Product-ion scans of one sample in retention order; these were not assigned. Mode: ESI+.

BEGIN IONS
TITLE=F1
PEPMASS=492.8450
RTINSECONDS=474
311.2943 100
312.3003 25
133.0853 14
89.0587 8
177.1116 5
283.2621 5
109.1010 4
155.1006 4
267.2729 3
175.1015 3
473.5670 3
491.3362 3
165.1618 3
166.0848 2
END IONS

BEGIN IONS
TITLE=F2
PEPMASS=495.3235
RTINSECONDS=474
495.3237 100
311.2947 51
312.2982 12
133.0857 11
89.0593 9
177.1134 4
267.2659 4
109.1007 2
221.1386 2
178.1145 2
254.1369 2
174.8286 1
137.1337 1
122.0632 1
END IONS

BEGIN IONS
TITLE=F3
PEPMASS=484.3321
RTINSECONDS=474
311.2943 100
312.2980 32
267.2677 12
85.1000 11
89.0580 10
188.1021 10
313.2759 7
166.0910 7
144.0751 6
232.1297 5
421.2390 5
333.1764 5
221.1372 5
377.2120 5
END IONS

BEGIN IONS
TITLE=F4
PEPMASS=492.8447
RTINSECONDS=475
311.2931 100
312.2966 35
89.0587 27
133.0873 17
177.1134 15
97.1051 11
313.3029 7
80.0557 7
155.0995 6
137.1347 5
146.0897 5
419.2198 5
155.1747 5
83.0849 5
END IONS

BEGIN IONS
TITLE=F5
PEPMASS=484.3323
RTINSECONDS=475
311.2951 100
89.0578 10
312.3003 10
267.2686 8
133.0869 8
177.1101 7
254.1378 4
481.2540 3
313.2975 3
421.2489 3
85.1003 3
377.2089 3
351.2011 3
422.2383 3
END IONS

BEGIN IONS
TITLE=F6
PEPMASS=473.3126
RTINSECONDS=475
311.2948 100
473.3081 55
312.2999 18
133.0839 18
89.0590 8
471.3329 6
221.1412 5
265.1747 5
471.2905 4
169.1988 4
232.1278 4
117.0900 4
327.1926 3
81.0736 3
END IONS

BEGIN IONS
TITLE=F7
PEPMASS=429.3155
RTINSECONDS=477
311.2931 100
89.0601 32
312.2869 22
376.0135 15
171.1399 15
177.1222 14
133.0853 14
175.0958 10
203.1213 10
411.3016 9
427.0968 9
142.1658 8
95.0831 7
427.3111 7
END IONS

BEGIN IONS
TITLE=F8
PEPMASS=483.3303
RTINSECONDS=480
483.3369 100
481.2692 20
87.0434 15
182.1295 10
175.1487 9
203.1322 8
241.1100 6
439.8269 5
END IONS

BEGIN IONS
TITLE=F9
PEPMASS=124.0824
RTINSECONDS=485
124.0863 100
81.0687 6
END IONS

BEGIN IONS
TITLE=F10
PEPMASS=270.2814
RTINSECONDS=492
270.2809 100
84.0792 5
231.8842 5
203.0266 5
252.2001 4
268.2294 3
211.1388 3
END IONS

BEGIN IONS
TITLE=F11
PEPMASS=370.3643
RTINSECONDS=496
352.3553 100
355.0749 27
353.3585 18
239.1862 11
285.9989 10
167.0519 10
91.0559 9
118.0309 9
368.3415 9
252.2742 8
176.1293 7
351.6627 7
92.0556 7
299.0110 7
END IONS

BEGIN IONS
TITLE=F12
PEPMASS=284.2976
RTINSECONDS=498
284.2955 100
242.2794 15
279.9203 13
236.8762 10
247.2397 10
83.0853 8
112.1136 8
238.2167 8
181.1576 7
85.1029 6
241.8786 6
265.2513 6
259.8836 5
192.8774 5
END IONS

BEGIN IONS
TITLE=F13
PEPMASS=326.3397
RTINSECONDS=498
326.3437 100
83.0841 13
113.0861 13
107.0863 11
114.0539 11
213.1651 10
249.2543 10
307.2318 10
97.0638 9
210.2196 9
88.0738 9
137.1316 8
163.1088 8
248.2491 8
END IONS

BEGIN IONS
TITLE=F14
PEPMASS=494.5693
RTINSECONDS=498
494.5676 100
98.9851 13
492.5403 8
281.8608 5
234.1612 5
190.9004 5
117.0918 4
271.3277 4
157.1017 4
313.1994 4
171.1404 4
378.3760 3
81.0664 3
353.2206 3
END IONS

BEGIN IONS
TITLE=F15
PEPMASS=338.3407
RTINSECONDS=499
215.1368 100
305.1583 88
142.1285 85
177.1616 77
292.1071 73
202.1687 68
203.0407 68
296.8791 68
97.1013 62
270.2751 62
130.0637 58
93.0694 53
149.1329 53
303.3089 43
END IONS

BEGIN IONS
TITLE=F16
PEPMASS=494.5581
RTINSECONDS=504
98.9820 100
267.1685 40
83.0865 35
146.1046 25
117.0837 23
81.0316 22
301.1331 22
457.3647 22
242.2841 21
435.3626 20
85.0990 19
111.1189 19
311.3108 19
107.0717 18
END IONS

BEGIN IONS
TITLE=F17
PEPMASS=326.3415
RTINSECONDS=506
326.3443 100
284.2971 13
87.1026 6
133.0889 5
77.0031 4
84.0815 4
123.1191 4
307.2295 4
235.8801 4
128.1473 3
324.3236 3
199.9627 3
283.1493 3
END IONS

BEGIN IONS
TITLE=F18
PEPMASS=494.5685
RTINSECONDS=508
494.5670 100
99.0757 4
283.1665 4
98.9848 4
492.5557 3
211.1571 3
433.3471 3
357.1530 2
119.0872 2
397.2148 2
372.3925 2
375.2425 2
492.4524 2
111.1176 2
END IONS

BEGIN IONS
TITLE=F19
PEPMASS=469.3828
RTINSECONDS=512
469.3846 100
466.5417 65
467.5370 52
467.3344 21
467.3670 14
189.1608 7
305.1533 7
117.0901 6
467.2578 6
289.8111 6
420.7256 5
126.0207 4
333.0062 4
END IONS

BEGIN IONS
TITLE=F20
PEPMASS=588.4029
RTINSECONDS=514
227.1989 100
228.2039 36
117.0888 16
183.1717 12
375.7574 10
124.0975 10
199.1247 10
133.0842 9
103.0372 9
457.3175 8
152.0542 8
177.1210 8
228.9142 8
175.1299 8
END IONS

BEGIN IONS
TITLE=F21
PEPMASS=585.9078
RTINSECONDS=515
227.2011 100
117.0857 26
228.2042 19
585.9000 16
183.1717 15
233.1812 15
582.8630 15
173.1507 14
171.1525 12
193.1445 12
207.2287 12
120.0859 11
123.1137 10
166.1254 10
END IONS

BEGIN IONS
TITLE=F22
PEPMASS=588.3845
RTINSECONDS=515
227.1986 100
586.4100 31
585.9032 30
175.1357 29
87.0412 24
117.0879 18
255.2286 18
227.1566 15
585.5618 13
83.0434 12
174.1417 12
257.1835 12
233.1734 11
586.0603 11
END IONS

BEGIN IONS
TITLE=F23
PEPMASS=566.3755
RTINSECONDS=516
227.2015 100
566.3774 82
310.3077 43
282.2813 30
327.3392 18
563.3685 18
117.0535 13
199.1668 13
283.2777 13
309.3230 12
199.1266 12
181.1749 11
281.2986 11
280.1762 10
END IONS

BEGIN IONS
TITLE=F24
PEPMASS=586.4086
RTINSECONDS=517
227.1998 100
117.0935 67
86.0586 62
173.1513 38
468.4401 26
233.1739 24
186.1028 23
360.9257 23
532.0376 21
144.0950 20
367.3060 19
115.1112 18
145.1067 18
108.0850 17
END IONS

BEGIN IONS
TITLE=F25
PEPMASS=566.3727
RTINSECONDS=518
566.3762 100
227.2031 23
310.3134 6
282.2800 5
283.2717 4
327.3365 3
255.2310 3
380.1145 3
281.2954 2
123.0677 2
175.1349 2
300.2993 2
371.1072 2
250.1862 2
END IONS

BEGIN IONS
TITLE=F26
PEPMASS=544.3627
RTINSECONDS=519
544.3586 100
227.2035 42
228.2041 22
117.0911 16
183.1738 13
240.7649 13
541.3940 11
130.0570 11
115.0773 10
371.2422 10
541.5012 9
125.0525 9
87.0459 8
95.0832 8
END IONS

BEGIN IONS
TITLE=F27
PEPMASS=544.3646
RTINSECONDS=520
544.3637 100
227.2018 23
117.0934 14
175.1336 10
115.0721 8
118.0935 6
367.2400 6
215.1526 5
255.2314 5
407.3399 5
542.5769 5
504.3427 5
203.0623 5
436.2811 5
END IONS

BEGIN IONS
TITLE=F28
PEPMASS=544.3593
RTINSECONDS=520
544.3633 100
87.0439 23
199.1678 13
233.1785 11
358.2321 9
311.2964 8
175.1301 8
177.1158 6
203.1265 6
540.8912 6
267.1611 6
541.5298 6
181.9606 5
313.2029 5
END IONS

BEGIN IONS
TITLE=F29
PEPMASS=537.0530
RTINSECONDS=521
282.2818 100
175.1342 56
117.0897 54
299.2944 28
118.0917 27
283.2884 21
215.1494 20
233.1744 20
81.0321 19
227.1983 18
355.0758 18
87.0455 15
186.1262 14
534.5660 14
END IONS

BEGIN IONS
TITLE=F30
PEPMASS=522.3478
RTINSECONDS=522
522.3448 100
227.2010 47
520.5948 46
295.0399 23
190.9000 23
303.1711 22
133.0874 19
274.0521 19
311.1923 19
520.3375 19
217.1611 18
185.0444 18
487.3401 16
133.0614 16
END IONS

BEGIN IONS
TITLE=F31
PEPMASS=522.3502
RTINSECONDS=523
522.3470 100
270.3189 34
209.9194 29
236.1685 29
117.0857 25
208.9138 23
505.0161 23
477.8284 21
247.1100 20
268.2661 20
400.3653 19
507.4187 19
188.9079 19
119.0851 18
END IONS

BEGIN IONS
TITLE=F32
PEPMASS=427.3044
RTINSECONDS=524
427.3058 100
425.2829 15
184.1367 10
385.0489 9
425.4978 9
229.1638 7
425.3447 7
83.0862 7
229.1929 7
342.7716 7
409.3911 7
340.9865 6
149.0437 6
393.2082 6
END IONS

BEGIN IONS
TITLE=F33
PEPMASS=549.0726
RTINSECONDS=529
117.0898 100
175.1326 71
204.1596 20
146.1201 18
101.0918 16
79.0672 15
289.2041 13
316.0719 13
291.2187 13
367.2599 11
291.1725 11
118.0919 11
108.0868 10
547.3581 10
END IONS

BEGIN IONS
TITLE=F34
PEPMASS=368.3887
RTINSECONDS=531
368.3930 100
200.2041 14
183.1832 10
228.2312 8
175.1292 5
266.9928 4
285.0182 4
97.0963 4
222.0916 4
323.2369 4
355.0793 4
177.0566 3
201.1806 3
268.9781 3
END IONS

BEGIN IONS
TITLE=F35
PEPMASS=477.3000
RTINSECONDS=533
98.9828 100
421.2372 16
365.1866 13
307.1275 12
253.0390 11
475.3610 11
475.2625 9
435.3693 9
190.1648 8
141.1577 7
407.7198 7
140.9549 7
239.1130 7
380.3370 7
END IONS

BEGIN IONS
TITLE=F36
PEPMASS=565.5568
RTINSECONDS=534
310.3104 100
282.2772 74
565.5647 70
117.0893 48
186.1227 31
311.3079 24
327.3436 21
283.2834 20
115.0748 18
281.2981 17
563.3752 14
299.2995 14
215.1433 13
301.2008 13
END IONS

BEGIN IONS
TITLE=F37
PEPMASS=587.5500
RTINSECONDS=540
587.5520 100
87.0443 7
584.4748 5
585.0490 4
425.1837 3
585.9368 3
244.1687 3
185.1163 3
255.1579 3
582.7062 3
205.1945 3
250.2588 3
375.3326 3
409.7669 3
END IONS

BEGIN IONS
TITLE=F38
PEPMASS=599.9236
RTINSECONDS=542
87.0425 100
227.1998 49
255.2314 31
599.9189 30
81.0310 28
203.1245 28
212.2421 22
223.1829 22
124.0858 21
366.9829 18
319.2151 17
415.2412 16
162.1006 16
268.3102 16
END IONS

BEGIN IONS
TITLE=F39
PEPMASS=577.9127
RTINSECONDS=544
117.0902 100
233.1717 64
175.1312 49
575.3712 42
215.1487 38
575.4022 30
108.0820 29
577.9158 29
81.0314 29
291.2130 26
273.1824 26
282.2821 21
87.0374 20
234.1717 20
END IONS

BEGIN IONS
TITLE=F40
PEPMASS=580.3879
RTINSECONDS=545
580.3906 100
215.1370 19
255.2303 18
578.4170 17
438.2879 14
233.1752 13
310.3098 13
577.4047 12
291.2188 12
296.2706 12
429.2788 12
351.2170 11
117.0935 10
282.2937 10
END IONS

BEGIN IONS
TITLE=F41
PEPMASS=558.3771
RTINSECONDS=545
558.3717 100
223.1351 33
87.0443 29
556.3799 22
190.8995 19
124.0866 17
255.2325 16
556.4164 16
117.0854 15
555.8580 15
108.0845 14
245.2266 14
80.9465 13
186.1216 13
END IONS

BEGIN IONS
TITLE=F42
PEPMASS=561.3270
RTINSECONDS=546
310.3108 100
282.2794 89
309.3266 15
299.3058 13
281.2946 11
559.3857 10
327.3389 8
561.3282 7
558.3694 6
311.3135 6
283.2805 6
558.8813 3
87.0423 2
END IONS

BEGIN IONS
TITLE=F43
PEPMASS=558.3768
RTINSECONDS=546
124.0869 100
558.3716 88
515.3190 38
117.0923 31
87.0418 30
297.2770 26
556.3611 25
556.4006 25
310.3269 21
556.1084 21
319.1966 18
513.3315 18
240.9664 16
227.1985 16
END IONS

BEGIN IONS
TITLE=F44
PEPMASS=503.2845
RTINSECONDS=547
503.2795 100
457.2972 11
395.8576 11
146.1105 8
283.2620 8
501.3113 8
353.2332 8
469.1993 8
421.3753 7
500.2633 7
190.1602 7
242.8582 6
311.2860 6
339.1530 6
END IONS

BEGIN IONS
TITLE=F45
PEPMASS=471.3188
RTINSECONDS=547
468.5436 100
301.1891 89
231.2266 86
117.0909 78
149.0192 78
107.9665 72
317.2661 72
469.3213 69
469.5432 69
467.5105 67
289.1470 64
368.3447 64
162.8977 61
261.0732 58
END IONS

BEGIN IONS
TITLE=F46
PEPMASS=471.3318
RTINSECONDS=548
471.3293 100
423.3332 12
468.5346 12
116.0613 11
209.1290 11
84.0401 9
426.3170 9
456.3688 9
467.3192 8
98.9830 7
266.9670 7
221.7833 7
469.2795 6
408.2403 6
END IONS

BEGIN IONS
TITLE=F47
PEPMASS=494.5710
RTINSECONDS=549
494.5658 100
98.9838 28
435.3607 5
284.8269 3
453.3329 3
242.2836 3
85.1007 3
195.1402 3
267.1785 2
419.9519 2
298.8485 2
317.2871 2
125.0044 2
259.7650 2
END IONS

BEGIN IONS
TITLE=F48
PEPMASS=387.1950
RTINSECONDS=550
387.1966 100
341.1898 14
385.4264 13
385.2522 13
283.1556 9
341.2234 7
285.8040 7
385.3461 6
289.1422 6
212.1962 5
236.0589 4
END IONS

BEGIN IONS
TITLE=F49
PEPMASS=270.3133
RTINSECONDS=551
270.3146 100
85.0991 9
154.1253 9
225.0508 8
128.1044 7
98.9841 6
END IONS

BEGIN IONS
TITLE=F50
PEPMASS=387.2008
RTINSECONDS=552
387.1997 100
385.2568 54
341.1925 46
339.3399 11
266.0241 9
167.0665 9
294.7920 8
211.0174 8
124.0692 8
135.1078 8
305.0312 8
304.3049 7
329.2736 7
225.0355 7
END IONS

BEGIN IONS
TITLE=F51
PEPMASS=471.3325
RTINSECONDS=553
471.3258 100
162.9083 17
121.0984 11
469.3822 10
93.0667 9
282.8178 8
468.4114 8
327.1313 7
334.3124 7
469.3220 7
116.9933 7
318.0800 7
457.2219 7
326.1470 7
END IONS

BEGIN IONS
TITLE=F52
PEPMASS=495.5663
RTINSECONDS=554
495.5719 100
98.9838 30
267.1710 11
133.0876 10
435.3599 9
121.1000 7
133.0494 7
268.1516 7
453.3293 7
493.5339 7
236.0471 7
192.0772 6
423.4458 6
177.1590 6
END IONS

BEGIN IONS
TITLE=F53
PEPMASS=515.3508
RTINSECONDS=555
515.3554 100
98.9829 26
84.0422 17
513.4961 10
85.0922 8
512.4742 8
399.1707 8
181.9492 7
133.0827 7
177.1122 7
253.0626 6
145.1058 6
165.1263 6
239.1434 6
END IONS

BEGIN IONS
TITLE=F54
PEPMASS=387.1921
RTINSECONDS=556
385.2573 100
341.1992 36
339.3504 28
385.2983 24
338.3460 20
373.8160 15
385.3792 13
295.1960 12
80.9495 12
148.1172 12
297.0917 12
171.1572 11
187.1525 11
135.1116 10
END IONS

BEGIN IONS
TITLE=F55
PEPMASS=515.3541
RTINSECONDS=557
515.3522 100
98.9827 20
84.0468 11
190.9008 8
389.2034 7
513.3463 7
194.0376 6
243.1361 6
113.0624 6
299.0583 6
87.0410 6
371.1482 6
183.9303 5
408.7649 5
END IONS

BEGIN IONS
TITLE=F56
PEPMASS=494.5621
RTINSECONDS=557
494.5677 100
98.9847 15
435.3597 7
267.1699 7
492.5529 4
475.8355 3
437.1922 2
87.0446 2
115.0762 2
242.9593 2
459.3580 2
242.2868 2
389.1808 2
397.1681 2
END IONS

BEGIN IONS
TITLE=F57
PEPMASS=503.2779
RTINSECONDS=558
503.2826 100
501.3497 17
356.1960 8
340.2985 8
501.2431 7
489.2717 7
429.2990 6
457.2810 6
500.3666 6
155.0000 5
426.3080 5
501.3078 5
483.4076 5
325.1649 5
END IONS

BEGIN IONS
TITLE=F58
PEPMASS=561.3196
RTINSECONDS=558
559.3802 100
561.3269 71
282.2802 58
310.3103 49
559.5143 18
559.4611 11
124.0881 11
299.3063 9
471.4930 7
516.4053 7
98.9837 7
227.0936 6
309.3326 6
392.1494 6
END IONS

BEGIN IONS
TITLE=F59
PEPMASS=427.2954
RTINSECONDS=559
80.9531 100
219.1368 84
384.7250 66
319.2989 64
412.2936 64
161.0789 60
193.0856 60
139.1203 58
252.2377 56
411.3130 56
424.2505 48
399.2247 46
289.2018 44
325.2889 44
END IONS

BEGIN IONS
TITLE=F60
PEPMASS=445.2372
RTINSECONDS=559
445.2411 100
443.3319 24
443.2939 24
149.0509 7
295.1707 5
167.0636 5
341.1861 5
285.2590 5
224.9875 5
353.2327 5
217.0359 4
399.2423 4
401.2488 4
181.0975 3
END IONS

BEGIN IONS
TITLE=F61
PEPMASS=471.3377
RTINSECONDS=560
471.3309 100
84.0425 10
236.0601 9
468.3246 7
331.8433 7
469.4232 6
183.0674 5
409.2543 5
303.0466 5
185.1505 5
275.8812 5
353.1440 5
171.1395 4
469.5292 4
END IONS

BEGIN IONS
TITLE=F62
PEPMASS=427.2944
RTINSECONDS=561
95.0872 100
291.9067 93
242.2905 80
408.1807 80
309.1330 73
425.3569 73
89.0592 60
227.1457 60
271.2140 60
382.3354 60
364.2947 58
117.0918 55
356.3289 53
90.9758 48
END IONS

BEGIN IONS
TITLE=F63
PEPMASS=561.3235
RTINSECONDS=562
561.3226 100
559.3808 87
282.2780 81
310.3145 58
309.3199 18
559.5090 16
124.0877 15
515.3200 11
558.3664 9
175.1086 8
299.3102 8
281.2957 8
214.1556 8
327.3332 8
END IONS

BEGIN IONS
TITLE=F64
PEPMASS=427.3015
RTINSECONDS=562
427.3034 100
424.4789 8
260.9412 8
423.4230 7
233.1871 7
381.3128 6
408.3455 6
367.2750 6
109.0990 5
336.3202 5
167.0648 4
213.1407 4
380.2363 4
410.2169 4
END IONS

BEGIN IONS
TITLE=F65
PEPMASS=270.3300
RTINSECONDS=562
192.1830 100
211.1703 65
92.0493 59
85.1013 54
END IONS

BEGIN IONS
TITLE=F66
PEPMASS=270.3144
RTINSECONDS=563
270.3170 100
85.1012 4
158.1560 4
113.0660 4
END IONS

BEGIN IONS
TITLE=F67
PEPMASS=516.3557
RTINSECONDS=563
516.3602 100
290.8280 72
84.0444 65
514.5350 56
167.0829 53
119.0858 49
479.3313 49
98.9799 47
344.9818 43
228.2304 40
191.9040 38
192.9048 37
471.3146 37
116.9944 35
END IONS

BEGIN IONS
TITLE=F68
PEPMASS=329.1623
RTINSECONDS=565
283.1537 100
189.1751 75
149.1320 68
327.1346 68
310.3015 61
327.3849 61
327.1771 48
238.8881 43
256.1209 43
327.2147 43
327.2669 39
212.8762 36
END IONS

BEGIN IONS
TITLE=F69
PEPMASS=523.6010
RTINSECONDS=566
523.6017 100
190.9015 99
87.0464 12
210.9143 12
88.0521 11
233.1821 10
297.0645 10
290.8286 10
321.2608 9
183.9292 9
185.0205 9
284.3042 9
308.8520 8
520.5035 8
END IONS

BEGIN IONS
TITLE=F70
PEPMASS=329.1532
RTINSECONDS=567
283.1546 100
295.6823 35
85.0655 31
187.1302 26
230.1091 26
283.2841 26
284.8175 26
236.9894 25
293.2097 25
327.2538 22
267.1992 21
END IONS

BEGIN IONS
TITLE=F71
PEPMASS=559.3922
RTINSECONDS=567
559.3846 100
124.0878 21
87.0436 13
145.0870 8
393.2023 6
180.1086 6
478.9139 6
124.0673 5
556.3352 5
512.9292 5
469.3123 5
541.3698 5
557.5421 5
127.0962 5
END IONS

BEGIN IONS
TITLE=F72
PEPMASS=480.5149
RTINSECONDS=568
480.5197 100
256.2595 12
98.9838 11
207.1396 10
133.0852 9
159.1100 8
97.1019 8
326.3488 8
135.0756 7
284.2845 7
235.1706 7
311.1337 7
239.1644 6
359.2471 6
END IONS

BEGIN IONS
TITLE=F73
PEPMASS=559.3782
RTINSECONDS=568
559.3762 100
557.3738 18
124.0867 11
261.1687 11
399.1855 8
87.0435 8
234.0915 7
252.0516 7
556.3915 7
557.2731 7
176.0884 6
411.2862 6
557.5402 6
263.2445 6
END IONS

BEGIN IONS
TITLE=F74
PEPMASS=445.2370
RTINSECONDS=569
445.2426 100
443.3054 31
399.2377 16
400.2379 15
83.0861 10
114.0622 9
133.0835 7
275.9477 7
165.1208 6
227.1036 6
181.0479 5
326.2427 5
END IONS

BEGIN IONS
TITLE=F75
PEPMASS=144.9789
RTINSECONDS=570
121.9644 100
144.9811 36
131.9635 15
121.9373 8
123.9641 6
END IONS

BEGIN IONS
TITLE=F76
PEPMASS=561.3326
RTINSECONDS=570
559.3834 100
561.3290 76
310.3090 46
282.2788 37
559.5137 28
515.3146 11
309.3225 9
299.2973 9
167.0690 8
216.2152 7
281.2545 7
137.1056 6
184.0793 6
291.8124 6
END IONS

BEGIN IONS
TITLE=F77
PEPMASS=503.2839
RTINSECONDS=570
503.2838 100
501.3402 16
500.3690 12
298.9896 9
159.1217 7
289.1254 7
183.0638 6
219.0671 6
285.0200 6
87.0560 6
351.8347 6
459.3361 6
478.8181 5
460.9698 5
END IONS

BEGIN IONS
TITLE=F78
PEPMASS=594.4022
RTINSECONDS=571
594.4072 100
310.3103 57
312.3026 16
281.0663 13
327.3414 13
159.1358 10
591.9039 10
309.3302 10
286.8927 9
424.9873 9
117.0951 9
420.1113 9
537.8486 9
349.2732 8
END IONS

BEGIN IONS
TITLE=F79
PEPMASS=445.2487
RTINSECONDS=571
443.3333 100
443.3094 72
107.9661 49
399.2347 30
382.9811 28
326.9601 25
306.0216 24
289.1222 24
405.2081 24
191.9935 23
125.9754 17
293.2196 17
80.9452 15
240.0934 15
END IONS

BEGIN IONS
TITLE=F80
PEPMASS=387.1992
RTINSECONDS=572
387.2017 100
385.2621 27
95.0138 11
80.9516 10
341.1960 10
190.8932 9
199.0692 9
321.2470 8
153.1217 7
198.1793 7
201.0194 6
211.7898 6
216.9280 6
283.1483 6
END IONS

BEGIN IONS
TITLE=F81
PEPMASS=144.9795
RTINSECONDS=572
121.9660 100
144.9812 36
131.9621 22
130.0753 6
END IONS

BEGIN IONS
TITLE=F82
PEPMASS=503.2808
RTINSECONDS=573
503.2847 100
501.3120 14
457.2765 10
411.2729 9
501.3929 6
87.0428 5
365.2459 5
399.2356 5
335.8329 4
227.0935 4
233.1236 4
228.9523 4
412.2840 4
428.2651 4
END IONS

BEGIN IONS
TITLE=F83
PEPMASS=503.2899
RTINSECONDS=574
503.2866 100
457.2752 15
501.3891 12
501.3308 10
86.0976 6
367.2263 5
209.1144 5
411.2582 4
125.0245 4
137.0098 4
443.2582 4
99.0775 4
399.2491 4
181.9464 4
END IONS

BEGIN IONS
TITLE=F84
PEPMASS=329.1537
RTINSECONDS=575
329.1570 100
162.9031 19
176.8620 9
284.1622 8
253.1771 7
166.0945 6
217.8859 6
327.2575 6
234.9037 6
280.1154 6
END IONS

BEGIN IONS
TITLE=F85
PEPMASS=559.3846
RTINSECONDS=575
559.3793 100
515.3099 20
124.0874 19
556.3823 14
556.5397 11
98.9824 10
203.1424 9
184.8878 8
473.2822 8
469.3095 7
556.8309 7
84.0436 7
236.2183 7
87.0422 7
END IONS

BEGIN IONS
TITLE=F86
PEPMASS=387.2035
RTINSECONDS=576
387.1987 100
385.2536 39
341.1873 12
343.0838 8
339.3433 8
231.1119 6
284.2674 6
369.9631 5
218.9189 5
224.0489 5
283.1547 5
82.9445 5
240.2334 5
295.1884 5
END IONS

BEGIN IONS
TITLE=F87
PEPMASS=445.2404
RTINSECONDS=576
445.2412 100
399.2394 29
443.3005 19
443.3360 15
277.2181 5
341.1895 4
215.1281 4
END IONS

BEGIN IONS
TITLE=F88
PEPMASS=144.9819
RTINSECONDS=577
121.9658 100
144.9800 35
131.9606 25
99.3468 3
END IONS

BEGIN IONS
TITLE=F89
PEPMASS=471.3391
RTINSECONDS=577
163.1472 100
242.1324 97
283.2063 94
109.1016 85
469.4125 82
84.0422 76
175.1509 76
305.0335 76
404.9583 73
407.9547 73
370.2073 70
468.3341 67
469.3514 61
336.2975 55
END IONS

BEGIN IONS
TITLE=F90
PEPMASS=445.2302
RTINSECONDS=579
443.3355 100
399.2374 66
443.2945 49
107.9669 45
341.1905 28
376.8630 20
399.3761 20
319.1050 19
227.1991 18
331.0796 18
119.0848 17
442.2888 15
443.2037 15
162.1199 14
END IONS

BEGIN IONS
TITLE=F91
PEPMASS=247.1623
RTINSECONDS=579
124.0861 100
80.9464 12
247.1659 11
148.0869 6
206.1397 4
231.1489 4
END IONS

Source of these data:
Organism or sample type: Homo sapiens
MS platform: maXis impact HD
Preparation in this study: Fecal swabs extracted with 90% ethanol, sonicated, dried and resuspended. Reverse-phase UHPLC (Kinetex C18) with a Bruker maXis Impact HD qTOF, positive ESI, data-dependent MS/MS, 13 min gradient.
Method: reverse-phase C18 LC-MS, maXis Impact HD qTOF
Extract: 90% ethanol-water
Material: stool (fecal swab)
Study: American Gut Phase 1 - Metabolomics
Accession: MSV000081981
